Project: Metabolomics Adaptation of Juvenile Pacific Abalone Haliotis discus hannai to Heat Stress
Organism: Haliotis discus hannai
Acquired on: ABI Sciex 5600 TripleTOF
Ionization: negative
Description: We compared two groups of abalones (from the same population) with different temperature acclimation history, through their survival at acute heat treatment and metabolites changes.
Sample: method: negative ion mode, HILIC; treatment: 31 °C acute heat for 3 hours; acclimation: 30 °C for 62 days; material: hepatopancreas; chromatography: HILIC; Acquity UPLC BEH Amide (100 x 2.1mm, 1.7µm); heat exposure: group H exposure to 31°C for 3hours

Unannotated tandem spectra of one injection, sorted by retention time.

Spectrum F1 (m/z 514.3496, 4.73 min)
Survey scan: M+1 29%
61.988 | 1000; 483.323 | 135

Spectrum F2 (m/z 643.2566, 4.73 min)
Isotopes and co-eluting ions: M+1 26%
78.960 | 382; 137.992 | 1000

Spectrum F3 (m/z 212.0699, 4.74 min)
79.957 | 1000; 80.967 | 107; 108.995 | 71; 116.075 | 71; 124.005 | 709; 138.027 | 71; 210.042 | 71

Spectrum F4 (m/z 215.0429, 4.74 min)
50.971 | 428; 57.035 | 428; 58.011 | 428; 59.014 | 1000; 68.015 | 428; 71.015 | 428; 73.028 | 428; 79.957 | 500; 83.053 | 428; 85.064 | 428; 86.026 | 428; 87.057 | 428; 96.085 | 428; 155.023 | 500

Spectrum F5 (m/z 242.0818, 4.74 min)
61.989 | 1000

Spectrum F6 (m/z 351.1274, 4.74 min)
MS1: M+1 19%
59.014 | 79; 61.989 | 1000; 85.011 | 79; 124.005 | 158; 138.023 | 79; 145.050 | 79; 163.064 | 79; 184.984 | 79; 189.056 | 198; 231.073 | 158; 242.074 | 79; 258.109 | 79; 261.075 | 79; 291.082 | 158

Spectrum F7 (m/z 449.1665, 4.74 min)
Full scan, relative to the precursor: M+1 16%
79.957 | 104; 124.008 | 1000

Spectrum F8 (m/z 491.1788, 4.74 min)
79.958 | 66; 119.974 | 248; 124.007 | 1000; 311.176 | 50; 366.116 | 50

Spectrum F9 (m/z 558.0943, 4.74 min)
124.005 | 1000

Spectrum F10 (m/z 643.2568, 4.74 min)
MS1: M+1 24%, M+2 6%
78.958 | 274; 124.005 | 167; 137.997 | 1000; 625.145 | 67; 641.241 | 67

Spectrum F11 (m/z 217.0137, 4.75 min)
59.012 | 1000; 87.057 | 41; 156.982 | 144; 157.121 | 41

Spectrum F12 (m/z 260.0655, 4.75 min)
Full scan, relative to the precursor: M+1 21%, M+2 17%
42.000 | 1000; 45.997 | 428; 47.000 | 428; 58.029 | 428; 59.012 | 428; 61.988 | 428; 72.011 | 500; 74.030 | 428; 75.021 | 428; 78.919 | 1000; 88.039 | 428; 112.011 | 500; 124.003 | 500; 126.022 | 500

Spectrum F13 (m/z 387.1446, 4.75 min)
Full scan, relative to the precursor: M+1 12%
59.016 | 63; 61.989 | 1000; 124.008 | 157; 198.108 | 63; 206.050 | 63; 207.058 | 63; 324.121 | 63

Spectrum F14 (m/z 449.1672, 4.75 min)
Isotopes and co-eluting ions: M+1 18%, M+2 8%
124.007 | 1000

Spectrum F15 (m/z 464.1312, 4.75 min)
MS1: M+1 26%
79.955 | 124; 124.005 | 1000

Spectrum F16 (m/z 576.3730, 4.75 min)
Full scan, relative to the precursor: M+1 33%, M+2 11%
124.007 | 1000

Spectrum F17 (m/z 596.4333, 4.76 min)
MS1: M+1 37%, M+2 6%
79.958 | 53; 83.045 | 53; 114.052 | 46; 122.973 | 46; 124.007 | 1000; 238.087 | 53; 243.170 | 53; 278.089 | 53; 324.124 | 53; 354.208 | 53; 355.193 | 106; 504.180 | 53; 576.242 | 53; 594.500 | 53

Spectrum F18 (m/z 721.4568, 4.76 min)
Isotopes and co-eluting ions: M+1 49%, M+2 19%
79.958 | 69; 119.977 | 46; 122.979 | 46; 124.007 | 1000; 596.403 | 473

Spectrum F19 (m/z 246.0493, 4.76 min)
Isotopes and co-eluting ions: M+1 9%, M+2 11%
46.999 | 171; 55.033 | 171; 59.012 | 171; 61.990 | 171; 66.000 | 171; 74.023 | 171; 78.969 | 171; 80.973 | 171; 87.011 | 171; 111.002 | 400; 112.010 | 1000; 124.008 | 400; 139.020 | 600; 154.047 | 600

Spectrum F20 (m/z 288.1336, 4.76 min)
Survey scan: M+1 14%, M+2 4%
58.034 | 91; 61.988 | 597; 74.025 | 137; 88.039 | 1000; 110.024 | 228; 115.086 | 268; 124.005 | 316; 139.019 | 91; 158.086 | 91; 159.075 | 889; 168.079 | 91; 172.108 | 592; 184.107 | 137; 258.111 | 182

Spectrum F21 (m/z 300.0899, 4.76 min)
61.988 | 50; 79.960 | 125; 80.964 | 229; 119.974 | 1000; 124.005 | 100; 136.005 | 75; 149.985 | 50; 165.004 | 50; 166.018 | 125; 172.111 | 50; 178.020 | 75; 180.032 | 50; 210.041 | 100

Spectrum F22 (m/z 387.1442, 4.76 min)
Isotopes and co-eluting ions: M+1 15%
44.035 | 66; 61.986 | 1000; 124.008 | 66; 164.036 | 66; 206.046 | 66; 207.050 | 208; 225.005 | 66; 324.132 | 66

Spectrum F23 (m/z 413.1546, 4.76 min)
79.958 | 131; 124.003 | 1000

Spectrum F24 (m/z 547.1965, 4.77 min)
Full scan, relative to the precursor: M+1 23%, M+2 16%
367.100 | 1000; 484.323 | 57

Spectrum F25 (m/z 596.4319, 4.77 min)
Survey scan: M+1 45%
79.957 | 200; 124.008 | 1000; 126.002 | 400; 225.161 | 200; 229.084 | 200; 243.170 | 400; 253.120 | 171; 257.109 | 171; 271.001 | 400; 283.030 | 171; 284.009 | 171; 367.095 | 800; 484.314 | 400; 594.541 | 400

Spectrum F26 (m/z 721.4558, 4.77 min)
79.957 | 146; 124.007 | 1000; 596.403 | 859

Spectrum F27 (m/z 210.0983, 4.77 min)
42.003 | 500; 61.988 | 428; 69.008 | 500; 72.009 | 428; 75.013 | 428; 79.956 | 428; 80.967 | 428; 81.951 | 428; 89.994 | 428; 106.980 | 500; 125.007 | 1000; 126.007 | 500; 151.048 | 500; 168.078 | 500

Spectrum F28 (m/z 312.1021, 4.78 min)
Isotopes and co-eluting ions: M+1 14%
124.007 | 1000; 225.050 | 56; 268.060 | 56

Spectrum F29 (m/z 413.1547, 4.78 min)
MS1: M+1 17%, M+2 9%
79.960 | 59; 124.007 | 1000

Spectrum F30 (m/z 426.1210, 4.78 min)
101.027 | 74; 124.008 | 149; 154.042 | 1000; 200.047 | 186; 229.012 | 74; 246.039 | 620; 276.080 | 112
